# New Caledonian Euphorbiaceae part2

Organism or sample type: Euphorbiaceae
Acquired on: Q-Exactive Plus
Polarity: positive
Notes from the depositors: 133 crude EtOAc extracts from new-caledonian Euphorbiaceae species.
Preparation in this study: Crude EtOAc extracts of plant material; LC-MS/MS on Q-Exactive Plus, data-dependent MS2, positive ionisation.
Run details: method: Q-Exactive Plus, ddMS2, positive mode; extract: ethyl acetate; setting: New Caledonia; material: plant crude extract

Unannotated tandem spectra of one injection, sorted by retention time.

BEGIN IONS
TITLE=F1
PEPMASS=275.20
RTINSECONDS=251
81.070 10
105.070 15
107.086 10
119.086 16
133.101 19
145.101 12
147.117 11
215.143 100
216.146 10
275.200 19
END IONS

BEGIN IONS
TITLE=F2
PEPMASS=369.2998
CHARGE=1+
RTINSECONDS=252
57.071 90
67.055 55
69.070 46
81.070 100
93.070 53
95.086 87
107.086 39
109.101 43
121.101 53
135.117 37
END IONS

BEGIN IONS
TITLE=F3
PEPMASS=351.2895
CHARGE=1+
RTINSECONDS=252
57.071 88
67.055 62
69.071 51
81.070 100
93.070 63
95.086 81
107.086 44
109.102 40
121.101 60
135.117 39
END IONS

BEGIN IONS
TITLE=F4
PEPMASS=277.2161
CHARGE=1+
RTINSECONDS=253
67.055 61
69.071 57
79.055 58
81.070 96
93.070 100
95.086 65
107.086 70
121.101 52
135.117 49
277.216 55
END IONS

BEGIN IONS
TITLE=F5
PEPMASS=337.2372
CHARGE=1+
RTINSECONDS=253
67.055 46
81.070 100
83.086 46
93.070 54
95.086 54
111.081 57
121.101 49
147.117 56
165.127 51
277.217 65
END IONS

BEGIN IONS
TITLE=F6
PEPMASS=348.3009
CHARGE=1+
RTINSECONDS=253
60.056 100
69.071 24
72.056 12
81.070 49
93.070 19
95.086 12
135.117 14
194.165 33
196.181 12
348.301 13
END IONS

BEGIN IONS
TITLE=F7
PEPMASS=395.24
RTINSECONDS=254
69.070 5
98.097 100
99.100 4
182.154 19
235.133 4
263.127 10
311.117 48
312.120 4
335.218 11
395.244 13
END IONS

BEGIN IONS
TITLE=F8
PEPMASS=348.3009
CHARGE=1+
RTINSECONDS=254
60.056 100
69.070 26
72.056 11
81.070 49
93.070 19
95.086 10
107.086 10
135.117 12
194.165 26
196.181 10
END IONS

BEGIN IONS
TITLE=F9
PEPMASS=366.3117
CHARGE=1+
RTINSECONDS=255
69.071 72
72.056 27
123.117 19
135.117 21
140.118 26
152.143 15
212.176 22
230.186 29
298.249 69
366.311 100
END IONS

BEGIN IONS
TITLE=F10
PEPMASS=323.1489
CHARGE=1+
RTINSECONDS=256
117.070 11
143.086 25
147.080 14
171.081 21
175.075 100
175.111 15
177.055 12
177.091 17
193.086 18
203.107 34
END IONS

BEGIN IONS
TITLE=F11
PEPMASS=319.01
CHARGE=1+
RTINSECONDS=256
177.055 100
178.058 5
205.050 35
207.065 7
211.016 17
218.057 5
239.010 39
265.026 12
301.003 9
319.013 18
END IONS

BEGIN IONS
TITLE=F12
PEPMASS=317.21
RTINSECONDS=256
81.070 31
95.086 36
107.086 27
109.101 31
111.081 100
119.086 42
121.101 31
123.081 64
133.101 25
147.117 29
END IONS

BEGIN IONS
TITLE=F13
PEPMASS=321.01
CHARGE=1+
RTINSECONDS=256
177.055 100
178.058 14
205.049 33
211.015 9
213.013 9
239.010 19
241.007 18
265.026 6
303.000 9
321.010 18
END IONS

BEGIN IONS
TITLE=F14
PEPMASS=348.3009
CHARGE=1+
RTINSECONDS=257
60.056 100
69.070 22
81.070 32
93.070 19
95.086 16
128.118 13
194.165 16
196.181 21
212.176 16
348.301 31
END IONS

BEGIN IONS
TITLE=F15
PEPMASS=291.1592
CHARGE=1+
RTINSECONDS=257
137.060 88
163.075 100
165.055 42
175.075 100
177.091 39
179.070 53
189.091 45
245.154 31
263.164 93
291.158 38
END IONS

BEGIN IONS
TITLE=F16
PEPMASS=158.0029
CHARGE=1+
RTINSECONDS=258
55.935 13
74.938 6
78.998 19
97.008 29
106.992 100
115.964 18
117.960 10
125.003 94
128.951 18
135.945 9
END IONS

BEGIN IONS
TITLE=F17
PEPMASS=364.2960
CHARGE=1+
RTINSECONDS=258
69.070 33
72.056 9
81.070 12
93.070 8
107.086 9
109.101 10
186.149 12
228.170 47
296.233 61
364.296 100
END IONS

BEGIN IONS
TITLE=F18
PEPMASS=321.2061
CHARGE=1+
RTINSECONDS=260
93.070 22
95.086 22
107.086 28
121.101 59
135.081 100
135.117 24
153.091 19
239.179 22
257.190 61
321.206 30
END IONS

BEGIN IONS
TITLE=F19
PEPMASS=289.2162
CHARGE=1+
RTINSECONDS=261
95.086 67
107.086 47
109.101 39
121.101 69
133.101 29
135.117 73
147.117 32
149.133 35
187.148 33
243.211 100
END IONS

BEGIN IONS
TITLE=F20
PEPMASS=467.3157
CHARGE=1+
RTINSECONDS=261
107.086 7
119.086 10
149.096 6
163.112 13
173.133 7
203.143 9
285.184 10
303.195 100
304.199 10
449.306 8
END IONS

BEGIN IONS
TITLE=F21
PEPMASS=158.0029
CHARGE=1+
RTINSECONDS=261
55.935 14
74.938 8
78.998 20
97.008 30
106.992 100
115.964 18
117.960 9
125.003 96
128.951 18
135.945 10
END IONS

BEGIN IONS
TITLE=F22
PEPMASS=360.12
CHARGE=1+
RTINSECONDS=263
269.081 33
270.084 13
271.096 7
272.099 2
299.091 100
300.094 44
301.097 3
END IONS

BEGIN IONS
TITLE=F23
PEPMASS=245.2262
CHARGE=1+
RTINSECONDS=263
81.070 43
95.086 41
97.101 37
107.086 31
135.117 29
149.132 95
163.148 100
175.148 43
189.164 45
245.226 66
END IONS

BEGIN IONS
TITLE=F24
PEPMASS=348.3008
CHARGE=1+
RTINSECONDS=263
60.056 100
69.070 28
71.050 25
81.070 42
93.070 30
128.118 51
135.117 45
153.127 42
196.181 78
348.300 46
END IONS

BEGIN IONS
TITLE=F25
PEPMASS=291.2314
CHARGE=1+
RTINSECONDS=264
81.070 41
95.086 72
109.101 40
121.101 27
123.117 29
135.117 25
137.132 18
147.117 19
149.132 34
245.226 100
END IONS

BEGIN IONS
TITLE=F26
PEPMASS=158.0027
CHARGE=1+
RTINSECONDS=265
55.935 15
74.938 7
78.997 19
97.008 31
106.992 100
115.964 17
117.960 9
125.003 97
128.951 17
135.945 9
END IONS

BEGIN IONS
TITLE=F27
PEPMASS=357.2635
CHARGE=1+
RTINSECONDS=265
67.055 61
69.070 41
81.070 100
95.086 95
109.101 71
121.101 46
123.117 36
135.117 49
261.221 65
279.232 92
END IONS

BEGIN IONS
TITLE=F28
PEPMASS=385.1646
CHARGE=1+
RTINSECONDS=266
137.060 35
161.060 79
163.075 25
233.096 33
261.091 30
265.086 64
265.122 28
278.094 23
293.117 56
297.112 100
END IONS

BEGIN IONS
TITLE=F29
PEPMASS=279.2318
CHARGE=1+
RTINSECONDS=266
67.055 68
69.070 35
81.070 100
93.070 35
95.086 93
107.086 33
109.101 56
121.101 37
135.117 32
279.228 27
END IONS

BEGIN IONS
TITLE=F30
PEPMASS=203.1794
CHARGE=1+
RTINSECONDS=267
81.070 23
84.960 29
95.086 45
105.070 59
109.101 38
119.086 55
133.101 49
147.117 100
161.132 31
203.179 83
END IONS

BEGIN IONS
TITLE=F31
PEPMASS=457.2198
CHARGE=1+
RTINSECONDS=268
81.070 23
95.086 29
107.085 23
109.101 19
121.101 23
133.101 20
135.117 25
147.117 21
397.198 100
457.218 74
END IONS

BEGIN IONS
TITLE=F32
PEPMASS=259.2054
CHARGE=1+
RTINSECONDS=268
83.086 13
119.086 20
121.101 11
163.112 52
177.127 52
185.132 11
189.127 30
203.143 38
241.195 21
259.205 100
END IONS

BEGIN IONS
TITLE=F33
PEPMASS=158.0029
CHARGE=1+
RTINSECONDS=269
55.935 14
74.938 8
78.997 18
97.008 31
106.992 94
115.964 20
117.960 10
125.003 100
128.951 17
135.945 9
END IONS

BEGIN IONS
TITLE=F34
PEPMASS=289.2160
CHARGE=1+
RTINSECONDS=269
95.086 55
107.086 29
109.101 36
121.101 29
133.101 100
135.117 49
147.117 54
149.132 42
161.132 40
243.210 69
END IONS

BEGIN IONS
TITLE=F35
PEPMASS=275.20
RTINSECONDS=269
81.070 62
93.070 43
95.086 73
105.070 46
119.086 52
121.101 45
133.101 78
147.117 52
229.195 41
275.201 100
END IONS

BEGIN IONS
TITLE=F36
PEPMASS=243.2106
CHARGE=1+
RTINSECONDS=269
81.070 29
95.086 56
119.086 26
133.101 30
147.117 47
159.117 28
161.132 29
173.133 34
187.148 37
243.211 100
END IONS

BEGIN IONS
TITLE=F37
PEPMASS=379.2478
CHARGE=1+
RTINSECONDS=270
81.070 44
95.086 58
107.086 69
109.101 44
119.086 40
121.101 59
133.101 39
135.080 100
135.117 41
147.117 66
END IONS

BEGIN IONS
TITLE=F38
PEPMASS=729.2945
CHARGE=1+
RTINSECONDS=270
195.063 55
213.073 15
281.099 100
282.103 5
299.110 20
367.136 58
385.147 18
453.173 25
471.183 8
539.210 9
END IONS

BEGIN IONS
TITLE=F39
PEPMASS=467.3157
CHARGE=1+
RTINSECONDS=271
95.086 7
119.086 9
121.101 9
159.117 7
185.132 8
203.143 14
267.174 12
285.185 15
303.195 100
304.198 12
END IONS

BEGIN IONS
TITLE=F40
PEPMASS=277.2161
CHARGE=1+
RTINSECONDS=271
67.055 44
79.055 48
81.070 81
93.070 100
95.086 69
107.086 81
121.101 59
133.101 48
135.117 53
159.117 77
END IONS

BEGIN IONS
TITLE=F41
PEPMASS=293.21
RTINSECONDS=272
67.055 53
71.086 34
81.070 73
93.070 44
95.050 34
95.086 66
107.086 36
109.102 35
121.101 40
151.112 100
END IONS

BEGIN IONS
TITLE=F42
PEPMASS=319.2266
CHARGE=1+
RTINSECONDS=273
81.070 34
95.086 33
107.086 36
121.101 31
159.117 38
161.132 33
191.106 48
205.122 33
215.179 100
261.184 88
END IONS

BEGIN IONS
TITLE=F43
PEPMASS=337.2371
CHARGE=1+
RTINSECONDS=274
67.055 62
81.070 100
93.070 76
95.086 95
107.086 62
109.101 69
111.081 91
119.086 64
121.101 65
277.216 95
END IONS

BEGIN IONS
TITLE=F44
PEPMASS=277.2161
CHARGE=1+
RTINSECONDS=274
67.055 55
79.055 51
81.070 85
93.070 100
95.086 66
107.086 65
111.081 46
121.101 62
135.117 51
277.216 43
END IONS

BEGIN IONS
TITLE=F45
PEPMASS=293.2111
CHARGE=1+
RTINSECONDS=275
63.992 15
67.055 15
81.070 18
93.070 17
95.050 69
95.086 17
107.086 14
149.096 14
151.112 100
163.112 21
END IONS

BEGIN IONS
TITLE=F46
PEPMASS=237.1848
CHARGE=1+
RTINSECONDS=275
71.050 100
89.060 31
91.055 29
93.070 25
107.086 26
121.101 27
133.101 38
147.117 44
149.133 47
213.923 29
END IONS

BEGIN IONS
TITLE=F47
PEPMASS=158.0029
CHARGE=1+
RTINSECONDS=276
55.935 13
74.938 9
78.998 20
97.008 31
106.992 100
115.964 22
117.960 11
125.003 100
128.951 17
135.945 8
END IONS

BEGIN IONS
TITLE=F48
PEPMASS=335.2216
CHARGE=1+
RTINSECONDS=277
95.086 16
107.086 19
121.101 37
135.080 100
135.117 15
149.096 24
257.190 43
275.200 18
299.200 30
335.221 27
END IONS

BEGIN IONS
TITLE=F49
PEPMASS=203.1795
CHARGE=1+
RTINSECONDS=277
81.070 48
84.960 26
95.086 40
105.070 33
109.101 31
119.086 38
133.101 50
147.117 100
161.132 27
203.179 79
END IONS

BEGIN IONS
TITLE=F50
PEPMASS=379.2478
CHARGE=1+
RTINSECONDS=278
95.086 35
107.086 46
119.086 33
121.101 47
133.101 37
135.080 100
135.117 32
147.117 70
159.117 30
161.132 30
END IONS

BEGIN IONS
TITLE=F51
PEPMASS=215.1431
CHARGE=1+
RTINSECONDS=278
141.000 4
145.101 26
155.085 13
158.072 6
173.096 100
174.099 8
183.091 10
187.148 5
197.132 4
215.143 51
END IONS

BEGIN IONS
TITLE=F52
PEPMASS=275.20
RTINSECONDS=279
105.070 12
119.086 13
133.101 13
145.101 49
147.117 10
155.085 9
173.096 100
187.148 27
215.143 60
275.201 12
END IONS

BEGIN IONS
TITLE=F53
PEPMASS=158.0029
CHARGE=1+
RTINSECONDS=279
55.935 12
74.938 9
78.997 18
97.008 31
106.992 92
115.964 24
117.960 12
125.003 100
128.951 15
135.945 7
END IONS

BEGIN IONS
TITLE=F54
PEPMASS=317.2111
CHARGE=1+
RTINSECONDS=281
117.070 31
121.101 33
131.086 34
161.060 57
175.075 32
213.164 53
231.138 58
241.158 34
259.169 100
299.200 27
END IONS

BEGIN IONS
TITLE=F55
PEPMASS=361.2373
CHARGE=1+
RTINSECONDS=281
81.070 57
95.086 73
107.086 59
109.101 100
119.086 37
121.101 45
123.117 63
125.060 43
135.117 42
171.117 62
END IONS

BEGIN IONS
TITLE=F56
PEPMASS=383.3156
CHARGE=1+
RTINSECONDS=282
57.071 48
67.055 60
69.070 41
71.086 40
81.070 96
83.086 43
93.070 48
95.086 100
109.101 50
121.101 46
END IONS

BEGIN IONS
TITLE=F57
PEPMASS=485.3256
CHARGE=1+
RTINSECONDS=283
81.070 54
95.086 67
107.086 57
109.101 51
119.086 56
121.101 69
159.117 48
161.132 44
173.132 42
467.315 100
END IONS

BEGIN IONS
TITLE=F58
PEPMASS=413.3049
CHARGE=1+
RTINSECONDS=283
64.027 64
95.086 100
107.086 70
121.101 89
133.101 80
135.117 65
147.117 92
159.117 70
161.132 71
173.132 67
END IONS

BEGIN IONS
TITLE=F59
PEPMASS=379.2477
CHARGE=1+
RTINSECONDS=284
69.070 100
81.070 96
93.070 61
95.086 65
107.086 84
119.086 51
121.101 80
133.101 51
135.080 97
147.117 77
END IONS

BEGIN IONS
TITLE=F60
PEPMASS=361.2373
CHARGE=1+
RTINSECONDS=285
83.050 95
95.086 78
107.086 63
121.101 79
133.101 63
145.101 76
159.117 59
171.117 59
283.205 100
301.216 63
END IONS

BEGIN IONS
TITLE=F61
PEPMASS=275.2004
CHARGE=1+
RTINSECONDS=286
81.070 57
91.055 55
93.070 47
105.070 100
119.086 91
131.086 62
133.101 97
145.101 72
147.117 63
275.200 80
END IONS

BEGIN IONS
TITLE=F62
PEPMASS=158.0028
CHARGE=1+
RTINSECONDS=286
55.935 11
74.938 9
78.997 17
97.008 31
106.992 90
115.964 25
117.960 13
125.003 100
128.951 13
135.945 6
END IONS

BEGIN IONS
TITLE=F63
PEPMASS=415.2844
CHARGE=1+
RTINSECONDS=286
95.086 78
101.024 82
107.086 58
109.101 72
111.044 60
119.086 58
121.101 74
133.101 75
135.117 53
177.091 100
END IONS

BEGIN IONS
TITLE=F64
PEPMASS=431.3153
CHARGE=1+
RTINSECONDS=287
81.070 42
95.086 76
107.086 77
109.101 65
119.086 49
121.101 100
123.117 42
133.101 71
135.117 92
147.117 58
END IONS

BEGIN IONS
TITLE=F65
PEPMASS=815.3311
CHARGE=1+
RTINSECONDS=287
195.063 50
213.073 13
281.099 100
282.103 6
299.110 19
367.136 59
385.146 13
453.173 30
471.184 7
539.210 11
END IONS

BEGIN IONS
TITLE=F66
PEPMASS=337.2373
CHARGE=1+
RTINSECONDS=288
69.070 50
81.070 98
93.070 80
95.086 82
97.065 100
107.086 86
109.102 69
121.102 80
123.117 65
135.117 76
END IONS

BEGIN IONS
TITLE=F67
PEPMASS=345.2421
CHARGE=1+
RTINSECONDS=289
107.086 26
109.101 24
121.101 25
145.101 24
147.117 29
159.117 25
177.127 23
187.148 24
201.164 100
285.221 34
END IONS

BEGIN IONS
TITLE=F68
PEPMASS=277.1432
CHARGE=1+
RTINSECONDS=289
97.065 92
151.112 87
163.075 29
171.080 28
187.075 42
199.111 74
213.127 53
217.122 46
223.111 100
241.122 99
END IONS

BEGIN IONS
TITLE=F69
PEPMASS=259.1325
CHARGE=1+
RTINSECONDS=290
97.065 39
163.075 19
171.080 22
175.075 22
187.075 32
199.112 45
213.127 38
223.112 100
226.099 34
241.122 66
END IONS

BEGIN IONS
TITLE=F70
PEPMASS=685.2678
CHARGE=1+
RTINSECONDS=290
169.047 5
195.063 57
255.083 17
281.099 100
282.102 6
341.120 15
367.136 55
427.157 10
453.171 18
539.211 6
END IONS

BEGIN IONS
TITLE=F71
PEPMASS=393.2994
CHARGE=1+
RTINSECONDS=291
81.070 25
95.086 49
107.086 27
109.101 25
111.081 100
121.101 24
133.101 26
135.117 55
177.127 38
195.138 40
END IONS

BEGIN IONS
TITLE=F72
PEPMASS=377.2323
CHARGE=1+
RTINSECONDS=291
107.086 26
111.081 19
119.086 20
121.101 33
135.080 100
145.101 35
149.096 23
159.117 22
163.111 19
299.200 20
END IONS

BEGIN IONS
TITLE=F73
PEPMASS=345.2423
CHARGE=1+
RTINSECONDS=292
107.086 39
109.101 44
121.101 42
145.101 37
147.117 40
159.117 33
173.132 33
201.164 100
267.211 52
285.221 51
END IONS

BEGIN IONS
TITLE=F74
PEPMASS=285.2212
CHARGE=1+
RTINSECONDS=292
95.086 35
107.086 34
109.101 45
145.101 37
159.117 32
173.133 29
185.133 27
201.164 37
267.211 51
285.221 100
END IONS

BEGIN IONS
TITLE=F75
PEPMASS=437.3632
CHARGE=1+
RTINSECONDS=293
81.070 25
95.086 56
109.101 43
111.081 100
119.086 31
121.101 31
123.117 25
133.101 53
135.117 37
147.117 27
END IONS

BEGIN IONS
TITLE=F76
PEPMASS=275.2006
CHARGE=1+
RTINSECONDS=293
81.070 29
91.055 35
105.070 38
119.086 46
133.101 50
145.101 27
147.117 30
187.148 100
215.143 29
275.200 41
END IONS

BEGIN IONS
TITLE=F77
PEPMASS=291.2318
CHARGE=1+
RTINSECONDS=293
81.070 39
95.086 67
109.101 35
121.101 28
123.117 25
135.117 27
137.132 21
149.132 33
189.164 19
245.226 100
END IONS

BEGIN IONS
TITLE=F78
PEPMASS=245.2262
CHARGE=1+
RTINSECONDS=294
81.070 60
95.086 86
107.086 55
109.101 62
121.101 56
135.117 67
149.132 100
163.148 66
189.164 58
245.226 82
END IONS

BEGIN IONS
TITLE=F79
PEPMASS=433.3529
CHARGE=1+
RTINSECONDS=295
67.055 48
69.070 40
81.070 91
85.065 56
93.070 54
95.086 100
107.086 50
109.101 51
121.101 65
135.117 38
END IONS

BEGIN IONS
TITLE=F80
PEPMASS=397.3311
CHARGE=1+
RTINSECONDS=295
57.071 41
67.055 49
69.070 43
71.086 42
81.070 90
93.070 48
95.086 100
109.101 45
121.101 51
135.117 37
END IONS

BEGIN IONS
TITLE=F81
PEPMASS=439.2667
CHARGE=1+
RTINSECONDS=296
81.070 5
95.086 11
109.101 21
121.101 6
123.117 7
319.211 12
361.235 30
379.245 99
380.249 13
439.266 100
END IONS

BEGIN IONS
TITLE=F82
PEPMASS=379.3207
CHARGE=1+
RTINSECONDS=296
57.071 40
67.055 58
69.070 51
71.086 35
81.070 96
93.070 58
95.086 100
107.086 42
109.101 41
121.101 62
END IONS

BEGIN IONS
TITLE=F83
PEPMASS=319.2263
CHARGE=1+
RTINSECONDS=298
159.116 16
187.111 21
189.164 56
191.107 20
205.122 35
215.179 46
243.174 36
255.211 17
261.184 100
301.215 22
END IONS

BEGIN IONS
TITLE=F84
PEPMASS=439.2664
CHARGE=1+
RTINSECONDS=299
63.940 37
63.944 9
152.826 3
187.900 3
201.144 3
319.212 15
361.234 22
379.245 100
380.249 17
439.266 85
END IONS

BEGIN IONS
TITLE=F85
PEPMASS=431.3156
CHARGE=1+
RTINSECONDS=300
85.065 28
95.086 29
99.081 28
107.086 32
109.101 31
119.086 25
121.101 72
163.111 48
181.122 100
209.117 35
END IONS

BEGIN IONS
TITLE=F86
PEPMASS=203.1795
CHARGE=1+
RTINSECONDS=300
81.070 22
95.086 42
105.070 51
107.086 23
109.101 29
119.086 43
133.101 39
147.117 100
161.132 27
203.179 79
END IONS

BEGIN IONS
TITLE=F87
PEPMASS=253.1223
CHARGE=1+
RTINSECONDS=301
119.086 32
167.085 65
179.085 38
181.101 13
194.109 64
207.117 86
209.132 100
225.127 23
235.112 60
253.122 20
END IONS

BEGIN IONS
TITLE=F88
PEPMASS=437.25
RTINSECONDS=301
95.086 84
107.086 70
109.102 78
119.086 68
121.101 100
133.101 62
135.117 53
173.132 58
317.208 62
377.230 86
END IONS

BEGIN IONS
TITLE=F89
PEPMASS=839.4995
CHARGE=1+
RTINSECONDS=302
518.295 41
573.337 10
601.331 12
627.384 7
632.375 21
645.394 12
712.437 9
811.505 25
812.507 8
839.499 100
END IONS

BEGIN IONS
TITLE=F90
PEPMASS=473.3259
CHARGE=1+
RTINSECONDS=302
95.086 42
109.101 32
121.101 22
133.101 18
135.117 34
287.200 50
409.310 100
410.313 21
427.320 88
428.325 20
END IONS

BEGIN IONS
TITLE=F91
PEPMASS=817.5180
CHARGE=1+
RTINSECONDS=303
84.081 2
100.112 100
101.116 2
128.107 4
156.102 3
256.165 10
308.196 11
336.191 6
407.265 11
435.255 3
END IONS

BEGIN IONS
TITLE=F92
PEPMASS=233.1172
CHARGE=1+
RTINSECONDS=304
121.065 11
147.044 11
159.080 15
165.055 100
173.060 11
174.067 8
187.112 22
197.096 45
215.107 33
233.117 15
END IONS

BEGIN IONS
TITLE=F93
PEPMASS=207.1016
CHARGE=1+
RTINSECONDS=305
93.070 6
115.964 14
121.065 100
122.068 5
135.080 4
163.112 32
165.055 13
184.969 3
189.091 6
207.101 17
END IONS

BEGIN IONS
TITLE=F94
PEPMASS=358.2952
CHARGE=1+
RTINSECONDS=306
60.045 100
67.055 10
69.070 10
74.061 10
81.070 15
83.086 9
95.086 16
102.055 25
262.253 14
280.263 12
END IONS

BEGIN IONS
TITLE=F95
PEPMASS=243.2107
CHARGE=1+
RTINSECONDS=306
81.070 28
95.086 36
119.086 37
133.101 24
147.117 30
159.117 23
161.133 29
173.133 23
187.148 33
243.211 100
END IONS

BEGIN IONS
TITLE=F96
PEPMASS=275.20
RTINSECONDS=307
81.070 42
93.070 38
95.086 38
105.070 43
107.086 32
119.086 45
133.101 50
145.101 32
147.117 53
275.200 100
END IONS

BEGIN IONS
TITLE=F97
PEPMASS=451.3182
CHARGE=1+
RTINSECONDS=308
81.070 55
95.086 98
107.086 69
109.101 76
119.086 79
121.101 87
133.101 100
147.117 54
159.117 58
161.133 54
END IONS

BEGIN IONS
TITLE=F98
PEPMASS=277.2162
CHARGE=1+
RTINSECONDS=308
67.055 50
79.055 49
81.070 70
93.070 100
95.086 55
107.086 65
121.101 70
133.101 40
135.117 50
277.216 44
END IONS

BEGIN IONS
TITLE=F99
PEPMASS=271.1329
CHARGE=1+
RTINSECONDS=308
193.101 6
201.055 3
210.103 4
211.077 6
211.111 24
235.111 51
236.115 5
253.122 21
255.101 4
271.133 100
END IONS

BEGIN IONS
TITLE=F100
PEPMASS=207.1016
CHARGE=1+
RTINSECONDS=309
93.070 7
109.065 4
115.964 9
121.065 100
122.068 6
135.080 4
163.112 33
165.054 13
189.091 6
207.101 17
END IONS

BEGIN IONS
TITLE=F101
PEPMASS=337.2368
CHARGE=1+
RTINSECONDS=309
67.055 71
69.070 50
81.070 100
93.070 98
95.086 84
107.086 87
109.101 50
111.081 52
121.101 96
133.101 49
END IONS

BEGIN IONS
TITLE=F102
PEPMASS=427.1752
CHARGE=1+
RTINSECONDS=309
177.091 25
205.086 21
309.112 25
363.159 100
364.162 13
365.174 37
373.143 15
381.169 32
391.154 62
409.164 57
END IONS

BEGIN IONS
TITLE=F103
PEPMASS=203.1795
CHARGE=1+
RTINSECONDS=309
81.070 22
95.086 46
105.070 56
109.101 33
119.086 36
121.101 20
133.101 55
147.117 100
161.132 28
203.179 97
END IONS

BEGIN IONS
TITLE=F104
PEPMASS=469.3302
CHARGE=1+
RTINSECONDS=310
64.037 14
95.086 14
107.086 13
121.101 15
133.101 12
203.143 46
205.159 33
231.138 14
245.153 100
451.322 16
END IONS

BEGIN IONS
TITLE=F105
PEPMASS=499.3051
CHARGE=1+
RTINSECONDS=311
63.937 13
107.086 10
119.086 10
121.102 11
147.117 10
187.148 11
353.247 22
435.291 14
481.295 36
499.305 100
END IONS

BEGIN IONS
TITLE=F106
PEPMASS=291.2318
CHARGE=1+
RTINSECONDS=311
81.070 96
95.086 73
107.086 56
109.101 56
121.101 77
123.117 67
135.117 96
149.132 58
231.211 100
259.206 65
END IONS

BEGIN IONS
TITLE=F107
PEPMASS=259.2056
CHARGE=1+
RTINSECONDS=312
81.070 42
95.086 58
107.086 35
109.101 39
121.101 33
135.117 47
149.132 47
159.117 35
241.195 80
259.205 100
END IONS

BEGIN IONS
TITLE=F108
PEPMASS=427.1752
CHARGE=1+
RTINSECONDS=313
107.086 23
109.101 23
177.091 29
217.122 21
309.112 26
363.159 100
365.175 36
381.169 41
391.154 64
409.164 58
END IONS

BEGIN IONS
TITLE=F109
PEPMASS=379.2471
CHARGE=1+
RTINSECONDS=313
69.071 20
81.070 27
95.086 24
107.086 21
159.117 22
173.133 100
175.112 20
185.133 19
229.195 18
259.205 20
END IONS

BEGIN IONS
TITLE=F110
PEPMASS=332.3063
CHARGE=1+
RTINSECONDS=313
60.056 100
69.071 48
81.070 31
95.086 8
128.118 96
137.133 2
196.181 70
197.184 3
264.243 16
332.306 34
END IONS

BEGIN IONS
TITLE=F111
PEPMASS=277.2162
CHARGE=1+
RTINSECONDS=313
67.055 40
79.055 47
81.070 57
93.070 100
95.086 52
107.086 66
111.081 44
121.101 61
135.117 54
149.133 34
END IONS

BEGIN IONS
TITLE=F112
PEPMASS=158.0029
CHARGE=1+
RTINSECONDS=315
55.935 9
74.938 14
78.998 18
97.008 31
106.992 95
115.964 39
117.960 18
125.003 100
128.951 9
133.975 7
END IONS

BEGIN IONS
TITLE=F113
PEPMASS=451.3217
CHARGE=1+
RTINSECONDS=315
81.070 54
95.086 78
107.086 59
109.102 63
119.086 68
121.101 77
123.117 100
133.101 62
159.117 54
269.190 64
END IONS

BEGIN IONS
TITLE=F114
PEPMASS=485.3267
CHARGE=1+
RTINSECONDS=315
64.025 60
81.071 61
95.086 100
107.086 79
109.102 91
119.086 66
121.101 85
123.117 59
135.117 58
233.153 56
END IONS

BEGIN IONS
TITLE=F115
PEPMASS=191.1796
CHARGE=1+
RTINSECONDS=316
69.071 22
83.086 16
93.070 17
95.086 48
107.086 35
109.101 54
121.101 54
135.117 79
149.133 43
191.179 100
END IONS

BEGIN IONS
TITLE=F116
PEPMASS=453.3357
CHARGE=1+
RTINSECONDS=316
81.070 62
95.086 100
107.086 79
109.102 87
119.086 69
121.101 100
133.101 65
135.117 64
145.101 57
147.117 66
END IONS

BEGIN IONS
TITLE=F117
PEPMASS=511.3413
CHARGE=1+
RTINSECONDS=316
63.975 16
95.086 15
107.086 14
119.086 14
121.101 25
133.101 12
203.143 15
269.190 20
347.221 100
511.335 27
END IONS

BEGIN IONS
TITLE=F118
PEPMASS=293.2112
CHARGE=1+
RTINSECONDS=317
57.071 15
63.940 6
67.055 8
81.070 7
85.065 13
95.050 7
95.086 7
109.102 6
137.096 100
151.112 6
END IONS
